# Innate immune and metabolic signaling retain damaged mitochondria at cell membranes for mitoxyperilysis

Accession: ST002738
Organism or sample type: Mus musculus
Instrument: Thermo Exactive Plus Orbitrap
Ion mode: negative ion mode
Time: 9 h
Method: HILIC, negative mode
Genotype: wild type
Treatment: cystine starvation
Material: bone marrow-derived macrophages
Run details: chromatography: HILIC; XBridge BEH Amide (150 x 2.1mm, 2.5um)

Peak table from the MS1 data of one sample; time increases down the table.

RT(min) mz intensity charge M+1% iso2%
0.21 92.9279 1.2e5 - - -
0.38 126.9049 5.5e4 - - -
0.68 116.9342 2.5e5 1 3 -
0.68 161.9135 8.0e4 - - -
1.27 141.9237 5.6e5 - - -
1.27 123.9020 5.6e5 1 1 56
1.27 117.9287 5.5e5 1 6 -
1.27 134.8947 4.9e5 - - -
1.27 119.9469 4.6e5 - - -
1.27 215.0513 4.5e5 1 10 -
1.27 161.9136 3.5e5 - - -
1.27 149.9051 2.9e5 - - -
1.27 168.9893 2.7e5 1 2 -
1.27 92.9279 2.0e5 - - -
1.27 233.0275 1.4e5 1 11 3
1.27 94.9249 1.2e5 - - -
1.27 201.9060 1.2e5 - - -
1.27 325.1841 1.2e5 1 14 3
1.27 233.1544 1.1e5 - - -
1.27 136.8916 1.1e5 - - -
1.27 311.1683 1.0e5 1 16 4
1.27 127.8973 1.0e5 - - -
1.27 121.9440 1.0e5 - - -
1.27 99.9257 9.4e4 - - -
1.27 112.9856 9.4e4 - - -
1.27 212.9790 8.5e4 - - -
1.27 265.1475 8.3e4 1 8 -
1.27 151.9035 7.6e4 - - -
1.27 160.8678 7.4e4 - - -
1.27 339.1998 7.4e4 1 17 25
1.27 237.0911 7.1e4 - - -
1.27 289.0866 6.9e4 1 20 -
1.27 137.9405 5.4e4 - - -
1.27 160.8692 4.8e4 - - -
1.27 293.1790 4.8e4 1 9 -
1.27 151.9020 4.7e4 - - -
1.27 135.8947 4.5e4 - - -
1.27 197.0606 4.2e4 - - -
1.27 241.0301 4.2e4 - - -
1.31 82.9539 3.9e5 - - -
1.31 110.9757 3.2e5 - - -
1.31 125.9288 3.1e5 - - -
1.31 114.9342 1.6e5 - - -
1.31 118.9268 1.2e5 - - -
1.31 62.9848 1.1e5 - - -
1.31 126.9050 9.7e4 - - -
1.31 84.9509 8.3e4 - - -
1.31 141.0169 7.5e4 - - -
1.31 98.9490 6.3e4 - - -
1.31 265.0745 4.7e4 - - -
1.31 112.9880 4.6e4 - - -
2.11 411.0873 5.2e5 1 24 3
2.11 161.0244 3.0e5 1 7 -
2.11 489.2770 2.3e5 1 27 5
2.11 280.9521 1.2e5 - - -
2.11 299.9423 6.0e4 - - -
2.16 98.9490 5.4e5 - - -
2.16 105.9894 3.9e5 - - -
2.16 100.9460 1.6e5 - - -
2.16 557.1610 6.4e4 1 45 -
2.16 87.0032 4.6e4 - - -
2.20 188.9863 8.5e5 1 5 3
2.20 215.0383 2.0e5 1 9 -
2.20 435.9574 1.9e5 - - -
2.20 248.9894 9.7e4 1 10 -
2.20 230.9966 8.0e4 - - -
2.24 279.1633 8.9e5 1 10 3
2.24 307.1946 8.5e5 1 12 -
2.24 309.1739 6.1e5 1 9 -
2.24 203.0019 5.9e5 1 5 3
2.24 321.2103 4.7e5 1 14 -
2.24 201.0226 4.4e5 1 6 3
2.24 337.2051 3.2e5 1 13 -
2.24 323.1895 2.4e5 1 11 -
2.24 349.2416 2.4e5 1 17 -
2.24 351.2209 2.1e5 1 17 -
2.24 335.2258 1.8e5 - - -
2.24 395.2470 1.5e5 1 19 -
2.24 381.2314 1.4e5 - - -
2.24 377.2729 8.7e4 - - -
2.24 107.0500 7.5e4 - - -
2.24 146.9874 7.4e4 - - -
2.24 188.0066 6.1e4 - - -
2.24 423.2782 5.7e4 - - -
2.24 199.0070 5.6e4 - - -
2.24 197.0310 5.4e4 - - -
2.24 347.2260 5.3e4 - - -
2.24 217.0174 5.1e4 - - -
2.24 214.0721 5.0e4 - - -
2.24 198.9835 4.8e4 - - -
2.28 281.0591 3.3e5 2 21 -
2.28 353.2002 1.7e5 1 16 -
2.28 367.2158 1.1e5 - - -
2.28 287.1425 1.0e5 2 27 -
2.28 79.9568 7.3e4 - - -
2.28 234.9601 6.0e4 - - -
2.28 197.0202 6.0e4 - - -
2.28 425.2576 5.2e4 - - -
2.28 411.2419 5.0e4 - - -
2.28 183.0154 5.0e4 - - -
2.28 439.2733 4.2e4 - - -
2.32 212.9791 1.0e6 1 3 2
2.32 272.1189 1.3e5 2 22 -
2.32 280.1344 9.0e4 2 22 -
2.32 237.1163 9.0e4 - - -
2.32 463.2884 8.3e4 - - -
2.32 397.2263 7.1e4 - - -
2.32 365.1637 7.0e4 1 18 -
2.32 281.1242 4.2e4 - - -
2.32 168.9995 4.1e4 - - -
2.36 183.0047 5.6e5 1 4 -
2.36 213.9637 5.3e5 1 6 6
2.36 118.9925 4.2e5 - - -
2.36 162.9825 3.5e5 - - -
2.36 146.9084 2.7e5 - - -
2.36 140.0353 1.5e5 - - -
2.36 209.0852 1.4e5 1 10 -
2.36 252.0730 1.2e5 1 8 -
2.36 274.1247 1.0e5 2 25 -
2.36 148.9064 1.0e5 - - -
2.36 167.0019 8.2e4 - - -
2.36 279.1268 5.8e4 - - -
2.36 223.1008 5.4e4 - - -
2.36 178.8804 5.1e4 - - -
2.41 265.0748 4.9e5 1 7 3
2.41 181.0176 2.7e5 - - -
2.41 226.0178 1.8e5 1 7 -
2.41 181.0540 1.4e5 - - -
2.41 168.9813 1.0e5 - - -
2.41 216.9941 9.6e4 - - -
2.41 351.1633 6.9e4 - - -
2.41 231.0329 5.5e4 - - -
2.41 161.9867 4.3e4 - - -
2.45 133.9917 1.1e5 - - -
2.45 96.9599 6.5e4 - - -
2.45 239.0957 5.5e4 - - -
2.45 157.1233 5.5e4 - - -
2.45 230.0126 4.6e4 - - -
2.49 212.0023 1.1e6 1 7 3
2.49 152.9863 6.2e4 - - -
2.49 167.0382 4.6e4 - - -
2.49 481.2986 4.6e4 1 26 -
2.53 196.0107 4.6e5 1 2 7
2.53 242.0127 2.6e5 1 9 3
2.53 273.1336 6.1e4 1 16 -
2.53 281.1424 5.7e4 1 13 -
2.57 236.0960 1.1e6 1 7 3
2.57 259.1110 7.8e4 2 32 -
2.62 251.0956 2.0e5 1 11 4
2.62 183.0116 4.9e4 - - -
2.62 255.0693 4.4e4 - - -
2.66 188.9862 1.4e5 1 5 5
2.66 241.0537 5.5e4 - - -
2.66 154.0509 4.1e4 - - -
2.70 68.9953 1.2e6 1 0 -
2.70 139.0071 3.2e5 1 2 3
2.70 222.0770 1.1e5 - - -
2.70 197.0488 1.0e5 1 7 -
2.70 181.9917 7.3e4 - - -
2.70 397.2053 4.9e4 1 28 -
2.78 213.0323 2.6e5 1 8 25
2.78 473.2822 2.6e5 1 31 -
2.83 255.2327 2.2e5 1 15 -
2.83 283.2639 1.6e5 1 16 3
2.83 124.9913 1.6e5 - - -
2.83 121.0295 1.6e5 1 5 -
2.83 141.0169 1.3e5 1 3 -
2.83 125.9001 1.0e5 - - -
2.83 87.0085 9.4e4 - - -
2.83 233.1544 8.8e4 - - -
2.83 157.1233 8.5e4 1 10 -
2.83 183.0331 7.4e4 - - -
2.83 134.0472 5.3e4 - - -
2.83 171.1390 4.8e4 1 11 -
2.83 89.0242 4.2e4 - - -
2.87 146.9659 9.6e4 - - -
2.87 315.1364 6.3e4 - - -
2.91 277.1442 7.7e4 - - -
2.95 204.9730 6.7e4 - - -
3.00 207.0120 2.7e5 1 10 3
3.00 335.1897 5.8e4 - - -
3.00 213.0226 4.6e4 - - -
3.00 244.1010 4.2e4 - - -
3.04 125.9288 1.4e5 - - -
3.04 112.9799 4.2e4 - - -
3.04 311.0916 4.2e4 - - -
3.08 213.0437 2.0e5 1 7 -
3.08 307.1578 8.4e4 1 29 -
3.08 637.1854 7.3e4 1 52 -
3.08 60.0166 5.4e4 - - -
3.08 263.0705 5.2e4 - - -
3.08 111.9750 5.1e4 - - -
3.12 250.0633 1.1e5 - - -
3.12 306.0893 7.5e4 - - -
3.12 310.1044 7.5e4 - - -
3.12 187.0395 4.2e4 - - -
3.16 161.0241 5.9e4 - - -
3.20 392.0748 1.2e5 1 13 -
3.20 180.0335 1.1e5 - - -
3.20 126.9049 6.5e4 - - -
3.24 357.1011 8.6e4 1 18 -
3.24 166.0144 4.9e4 - - -
3.28 195.9531 7.0e4 - - -
3.28 134.8946 6.6e4 - - -
3.28 115.0035 5.8e4 - - -
3.28 129.0192 4.8e4 - - -
3.28 127.8972 4.6e4 - - -
3.41 199.0068 1.2e5 - - -
3.41 215.0511 6.1e4 - - -
3.45 180.0335 1.3e5 1 5 -
3.45 339.1995 4.1e4 1 17 -
3.49 248.9728 7.6e4 - - -
3.57 297.0469 6.7e5 - - -
3.57 311.1682 8.2e4 1 17 -
3.57 325.1839 6.6e4 1 22 -
3.57 299.0436 5.0e4 - - -
3.57 309.1043 4.3e4 - - -
3.61 223.0282 7.4e5 1 3 8
3.61 298.0463 8.9e4 - - -
3.61 224.0277 8.8e4 - - -
3.61 313.0781 7.0e4 - - -
3.66 301.1658 7.5e4 - - -
3.70 239.0594 1.8e5 1 8 11
3.78 146.9659 1.0e6 - - -
3.78 135.9710 8.0e5 - - -
3.78 165.0407 2.9e5 1 4 5
3.78 62.9848 2.4e5 - - -
3.78 161.9135 2.0e5 - - -
3.78 506.2423 1.0e5 - - -
3.78 443.2471 8.7e4 - - -
3.78 61.9824 7.9e4 - - -
3.78 132.8677 7.8e4 - - -
3.78 61.9927 7.1e4 - - -
3.78 247.1699 5.6e4 - - -
3.78 62.0005 5.1e4 - - -
3.78 134.8647 4.6e4 - - -
3.78 212.9790 4.4e4 - - -
3.78 61.9749 4.3e4 - - -
3.82 62.0005 4.1e4 - - -
3.86 313.0780 1.7e5 - - -
3.86 61.9826 7.0e4 - - -
3.86 167.1439 6.7e4 - - -
3.86 274.1211 4.7e4 - - -
3.86 62.0012 4.7e4 - - -
3.86 91.0218 4.4e4 - - -
3.95 61.9827 6.3e4 - - -
3.99 223.0281 9.3e5 1 4 8
3.99 240.0589 2.1e5 1 5 -
3.99 125.8991 8.7e4 - - -
3.99 62.9919 6.7e4 - - -
3.99 275.0358 6.3e4 - - -
4.03 169.0867 1.0e5 - - -
4.03 224.0276 9.8e4 - - -
4.03 62.0005 5.6e4 - - -
4.03 125.0970 5.5e4 - - -
4.03 61.9754 4.7e4 - - -
4.03 223.1336 4.2e4 - - -
4.07 239.1286 9.9e5 1 10 -
4.07 195.1388 3.2e5 1 9 -
4.07 62.9848 2.7e5 - - -
4.07 437.2403 2.3e5 - - -
4.11 61.9826 1.4e5 - - -
4.11 301.1657 8.1e4 - - -
4.11 61.9746 5.4e4 - - -
4.11 361.1870 5.3e4 - - -
4.19 193.0868 1.1e5 - - -
4.19 62.0002 5.8e4 - - -
4.19 61.9752 4.3e4 - - -
4.23 209.9898 1.0e5 - - -
4.23 61.9747 7.2e4 - - -
4.27 126.9956 6.6e5 - - -
4.27 128.9926 1.7e5 - - -
4.31 317.1352 5.5e5 1 11 -
4.31 180.0335 5.4e5 1 5 5
4.31 62.9848 3.8e5 - - -
4.31 281.0591 2.0e5 2 29 -
4.31 61.9827 7.5e4 - - -
4.31 320.1348 6.3e4 - - -
4.31 61.9748 5.4e4 - - -
4.31 150.9208 4.4e4 - - -
4.31 191.1077 4.3e4 - - -
4.35 283.1101 5.5e5 1 15 -
4.35 125.9288 1.7e5 - - -
4.35 153.9814 1.1e5 - - -
4.35 79.9567 5.3e4 - - -
4.35 291.9894 5.2e4 - - -
4.35 290.0826 5.1e4 - - -
4.40 185.0277 5.1e5 1 8 -
4.40 202.0543 4.7e5 1 6 -
4.40 256.0282 2.6e5 - - -
4.40 263.0227 2.5e5 1 10 -
4.40 327.1633 7.3e4 - - -
4.40 61.9931 5.8e4 - - -
4.40 341.1788 4.8e4 - - -
4.40 126.9050 4.5e4 - - -
4.44 155.0020 2.7e5 1 4 67
4.44 151.0069 8.5e4 - - -
4.44 132.9697 4.3e4 - - -
4.48 225.0619 2.7e5 1 5 6
4.48 149.0096 2.6e5 - - -
4.48 155.0713 1.3e5 1 7 -
4.48 144.0454 7.9e4 - - -
4.48 239.0594 7.3e4 - - -
4.48 223.0281 5.1e4 - - -
4.48 189.0920 4.1e4 - - -
4.52 241.2171 2.4e5 1 13 -
4.52 166.0404 2.1e5 - - -
4.52 228.0699 2.0e5 - - -
4.52 151.0400 1.6e5 1 5 -
4.52 199.0166 1.3e5 1 9 26
4.52 174.0229 1.1e5 - - -
4.52 167.0019 6.2e4 - - -
4.56 133.9918 1.2e6 1 2 2
4.56 149.0608 7.9e5 1 7 -
4.56 339.3268 5.2e5 1 20 2
4.56 136.9914 4.1e5 - - -
4.56 217.1080 3.3e5 1 7 -
4.56 249.1527 2.9e5 1 10 -
4.56 434.2370 2.8e5 1 23 -
4.56 325.3111 2.0e5 1 20 -
4.56 213.1859 1.8e5 1 12 -
4.56 182.0459 1.2e5 1 8 -
4.56 239.2014 1.1e5 1 14 -
4.56 215.0513 1.0e5 - - -
4.56 80.9649 1.0e5 - - -
4.56 199.0281 8.0e4 - - -
4.56 483.1690 7.3e4 - - -
4.56 298.9427 7.1e4 - - -
4.56 472.3464 6.7e4 1 22 -
4.56 165.0194 6.2e4 - - -
4.56 82.9539 5.2e4 - - -
4.56 211.1702 4.4e4 - - -
4.61 152.9863 8.6e5 1 2 3
4.61 199.1703 6.8e5 1 9 -
4.61 241.9961 5.4e5 - - -
4.61 311.2953 3.3e5 1 17 -
4.61 197.1546 1.8e5 1 11 -
4.61 242.9944 1.7e5 2 16 -
4.61 410.2368 8.5e4 1 22 -
4.61 297.2796 7.6e4 1 16 -
4.61 242.4976 6.0e4 - - -
4.61 436.2523 4.5e4 - - -
4.65 388.2527 1.2e6 1 19 4
4.65 390.2682 7.8e5 1 19 3
4.65 197.0489 4.8e5 1 4 10
4.65 183.0331 4.8e4 - - -
4.65 305.2483 4.8e4 1 26 -
4.65 329.2483 4.6e4 1 22 -
4.69 473.2178 9.7e5 1 27 4
4.69 281.2484 9.3e5 1 17 -
4.69 449.1734 5.0e5 1 24 31
4.69 697.4709 2.6e5 1 51 15
4.69 303.2327 1.9e5 1 20 -
4.69 127.0401 1.5e5 - - -
4.69 386.2369 1.4e5 1 22 -
4.69 213.0768 1.4e5 1 12 -
4.69 164.0176 1.1e5 - - -
4.69 83.0500 1.1e5 - - -
4.69 155.1442 8.0e4 - - -
4.69 146.0247 4.2e4 - - -
4.73 362.2369 6.2e5 1 17 4
4.73 360.2213 2.6e5 1 20 -
4.73 197.0585 1.8e5 - - -
4.73 669.4382 7.1e4 1 35 -
4.73 173.0140 6.6e4 - - -
4.73 94.9904 4.8e4 - - -
4.77 269.2483 4.2e5 1 14 1
4.77 140.9863 2.4e5 - - -
4.77 138.0196 1.8e5 1 6 -
4.77 193.0903 1.1e5 - - -
4.77 129.0306 9.5e4 - - -
4.77 327.2327 8.3e4 1 25 -
4.77 279.2327 7.3e4 1 17 -
4.77 135.0451 5.3e4 - - -
4.77 154.0145 5.1e4 - - -
4.81 307.0974 8.5e5 1 18 -
4.81 137.0244 5.7e5 1 6 2
4.81 121.0295 4.8e5 1 4 -
4.81 229.0386 2.9e5 1 6 5
4.81 334.2055 1.3e5 1 19 -
4.81 182.9885 8.3e4 - - -
4.81 233.0275 7.0e4 1 13 -
4.81 298.9428 5.6e4 - - -
4.81 325.1421 5.0e4 1 19 33
4.81 539.5035 4.9e4 1 37 -
4.86 253.2172 2.4e5 1 15 -
4.86 185.0125 1.4e5 - - -
4.86 146.9660 1.1e5 - - -
4.86 112.9856 8.7e4 - - -
4.86 511.4724 7.5e4 1 35 -
4.86 200.0022 5.9e4 - - -
4.90 155.0462 3.9e5 1 5 -
4.90 241.2172 2.1e5 1 14 -
4.98 341.1372 2.2e5 1 13 28
4.98 341.1735 5.4e4 1 19 26
4.98 129.1285 4.3e4 - - -
5.02 227.2016 7.0e5 - - -
5.07 399.1790 4.8e4 1 22 35
5.11 426.2342 4.7e4 - - -
5.11 200.1736 4.7e4 - - -
